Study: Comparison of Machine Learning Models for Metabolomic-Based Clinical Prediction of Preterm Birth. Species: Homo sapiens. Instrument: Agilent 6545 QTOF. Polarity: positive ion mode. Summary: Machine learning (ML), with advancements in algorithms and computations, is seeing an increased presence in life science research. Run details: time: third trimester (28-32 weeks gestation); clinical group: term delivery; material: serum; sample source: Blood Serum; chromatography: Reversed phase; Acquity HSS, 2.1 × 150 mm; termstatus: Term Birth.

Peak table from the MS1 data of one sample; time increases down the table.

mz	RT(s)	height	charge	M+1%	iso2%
399.174	622	1.9e3	1	23	-
586.450	622	1.7e3	-	-	-
530.353	622	1.2e3	-	-	-
178.088	622	1.0e3	-	-	-
331.187	623	6.6e3	1	17	-
194.593	623	5.8e3	2	21	-
577.391	623	3.1e3	1	26	-
416.164	623	9.7e2	-	-	-
524.657	623	9.3e2	3	78	-
572.435	623	2.2e3	1	37	-
523.005	623	1.2e3	-	-	-
224.093	623	9.4e2	2	45	-
249.184	623	1.1e3	-	-	-
240.231	623	1.0e3	-	-	-
367.244	624	1.2e3	1	34	-
517.354	624	3.8e3	-	-	-
528.409	624	3.1e3	1	28	-
520.334	624	1.5e3	-	-	-
434.753	624	1.4e3	2	42	-
533.363	624	4.9e3	1	25	-
569.301	625	2.1e3	1	26	-
513.340	625	4.6e3	1	28	-
285.152	625	3.3e3	2	35	-
576.408	625	2.9e3	-	-	-
575.314	625	2.1e3	1	30	-
776.570	625	2.0e3	1	41	14
782.529	625	1.6e3	-	-	-
644.261	625	8.9e2	-	-	-
289.640	625	4.1e3	-	-	-
104.106	625	3.6e3	-	-	-
612.322	625	2.8e3	1	31	-
606.305	625	1.5e3	1	34	-
629.312	625	1.2e3	-	-	-
484.383	626	4.7e3	1	23	-
290.638	626	1.9e3	-	-	-
514.375	626	1.7e3	1	23	-
288.640	626	1.5e3	-	-	-
550.314	626	1.3e3	2	57	-
631.448	626	1.0e3	-	-	-
482.359	626	3.5e3	1	23	-
504.344	626	2.0e3	-	-	-
247.226	626	1.8e3	-	-	-
290.141	626	1.4e3	-	-	-
637.407	626	1.1e3	-	-	-
291.192	626	8.9e2	-	-	-
516.853	627	7.0e3	1	17	-
781.526	627	4.4e3	-	-	-
440.357	627	4.4e3	1	23	-
634.929	627	9.9e2	-	-	-
291.252	627	2.3e3	1	14	-
480.343	627	1.6e3	1	28	-
402.257	627	3.5e3	-	-	-
308.278	627	2.3e3	1	25	-
451.229	627	4.1e3	1	21	-
633.926	627	3.8e3	2	71	-
396.330	627	3.2e3	1	20	-
508.334	627	1.8e3	1	18	-
533.148	627	1.3e3	1	25	-
352.304	628	2.7e3	1	22	-
623.300	628	2.2e3	1	35	-
331.223	628	2.1e3	-	-	-
597.359	628	1.3e3	1	37	-
757.468	628	8.8e2	1	43	-
335.278	628	1.7e3	-	-	-
509.981	628	1.1e3	-	-	-
636.404	628	3.9e3	2	64	-
402.759	628	1.4e3	2	37	-
545.378	629	1.5e3	1	30	-
713.442	629	1.4e3	1	38	-
399.780	629	1.2e3	-	-	-
459.294	630	6.0e3	1	22	-
508.663	630	1.3e3	-	-	-
315.135	630	6.3e3	-	-	-
203.106	630	3.9e3	1	14	-
277.179	630	3.9e3	1	18	-
249.124	630	2.2e3	2	35	-
353.228	630	1.6e3	1	20	-
175.111	630	1.5e3	-	-	-
441.283	630	1.3e3	1	29	-
570.378	630	1.2e3	1	38	-
318.063	630	1.1e3	-	-	-
165.054	630	1.1e3	-	-	-
497.243	630	1.0e3	1	29	-
492.864	630	1.0e3	2	37	-
178.580	630	9.1e2	-	-	-
300.089	630	8.8e2	-	-	-
503.257	630	1.4e3	-	-	-
259.063	630	9.9e2	-	-	-
367.147	630	8.9e2	-	-	-
575.332	631	4.4e3	1	29	7
199.093	631	1.8e3	-	-	-
57.069	631	1.4e3	-	-	-
614.892	631	3.5e3	-	-	-
669.416	631	2.0e3	1	37	-
615.394	631	1.2e3	-	-	-
495.640	631	1.1e3	3	46	-
316.138	631	9.9e2	-	-	-
497.819	631	4.3e3	-	-	-
664.461	631	1.6e3	1	28	-
492.361	632	1.5e3	-	-	-
379.207	632	1.2e3	-	-	-
609.435	632	1.2e3	1	30	-
298.346	632	1.1e3	-	-	-
611.913	632	4.8e3	-	-	-
495.842	632	1.3e3	-	-	-
510.315	632	8.8e2	-	-	-
625.391	633	2.8e3	1	31	-
620.434	633	2.4e3	1	31	-
493.654	633	1.6e3	3	68	-
614.391	633	4.9e3	-	-	-
547.379	633	2.5e3	-	-	-
380.244	633	1.0e3	-	-	-
731.464	633	9.5e2	-	-	-
542.424	633	9.1e2	1	31	-
737.500	633	5.2e3	1	33	-
612.415	633	2.8e3	2	40	-
732.544	633	2.0e3	1	39	-
486.326	634	1.3e3	-	-	-
581.365	634	4.1e3	1	25	-
576.408	635	3.1e3	1	25	-
728.986	635	1.1e3	-	-	-
321.239	635	1.0e3	-	-	-
443.182	635	1.1e3	-	-	-
495.307	635	1.2e3	-	-	-
537.338	636	4.6e3	1	24	-
532.382	636	2.5e3	1	29	-
140.951	636	1.5e3	-	-	-
707.474	636	1.1e3	-	-	-
473.830	636	9.8e2	-	-	-
480.631	637	1.3e3	3	73	-
592.378	637	6.3e3	2	58	-
488.356	637	1.4e3	1	33	-
493.312	637	5.7e3	1	31	-
365.134	637	2.3e3	-	-	-
590.903	637	1.3e3	-	-	-
449.286	638	5.6e3	1	22	-
317.208	638	2.3e3	1	22	-
706.973	638	1.6e3	1	34	-
399.198	638	1.5e3	1	30	-
709.451	638	1.3e3	-	-	-
356.278	638	1.1e3	-	-	-
472.827	638	6.6e3	2	51	-
405.260	638	6.1e3	1	21	-
587.422	638	1.5e3	2	66	-
589.900	639	5.6e3	2	67	-
478.979	639	1.4e3	3	73	-
927.620	639	1.1e3	1	51	-
444.329	639	1.0e3	-	-	-
335.182	639	1.6e3	1	19	-
444.307	639	1.7e3	1	38	-
178.580	640	5.1e3	2	19	-
464.310	640	1.8e3	1	22	-
470.349	640	1.3e3	-	-	-
262.143	640	3.2e3	1	18	-
199.093	640	2.3e3	2	32	-
70.991	640	2.3e3	-	-	-
161.096	640	1.6e3	-	-	-
451.228	640	1.2e3	1	24	-
69.994	641	5.4e3	-	-	-
557.027	641	9.0e2	-	-	-
709.952	642	9.5e2	-	-	-
568.389	642	3.8e3	-	-	-
685.461	642	1.6e3	2	47	-
693.474	642	4.4e3	-	-	-
687.438	642	2.0e3	1	35	-
283.223	642	1.8e3	-	-	-
688.518	642	1.7e3	1	36	-
565.409	643	1.4e3	1	28	-
311.197	643	1.1e3	-	-	-
570.365	643	6.7e3	-	-	-
684.960	644	2.2e3	-	-	-
327.249	644	1.7e3	-	-	-
694.477	644	1.3e3	1	27	-
465.955	644	9.9e2	-	-	-
503.353	644	9.1e2	-	-	-
453.291	644	6.1e3	2	48	-
567.887	645	6.0e3	1	21	-
570.866	645	3.7e3	2	41	-
371.275	645	1.3e3	1	22	-
687.939	645	1.3e3	-	-	-
448.336	645	1.0e3	2	54	-
565.911	645	9.2e2	-	-	-
883.594	646	1.3e3	-	-	-
466.289	646	9.1e2	-	-	-
450.814	646	5.0e3	2	52	-
331.187	646	1.2e3	-	-	-
508.374	647	1.3e3	-	-	-
465.244	647	3.5e3	-	-	-
665.425	648	2.8e3	1	29	-
529.329	648	1.1e3	3	73	-
548.853	648	4.0e3	1	9	-
281.171	648	1.4e3	-	-	-
662.947	649	3.0e3	-	-	-
567.348	649	2.2e3	1	32	-
665.926	649	2.0e3	-	-	-
527.677	650	1.2e3	-	-	-
543.897	650	9.2e2	2	37	-
545.874	650	6.8e3	2	54	-
663.448	650	1.9e3	-	-	-
543.396	651	1.7e3	-	-	-
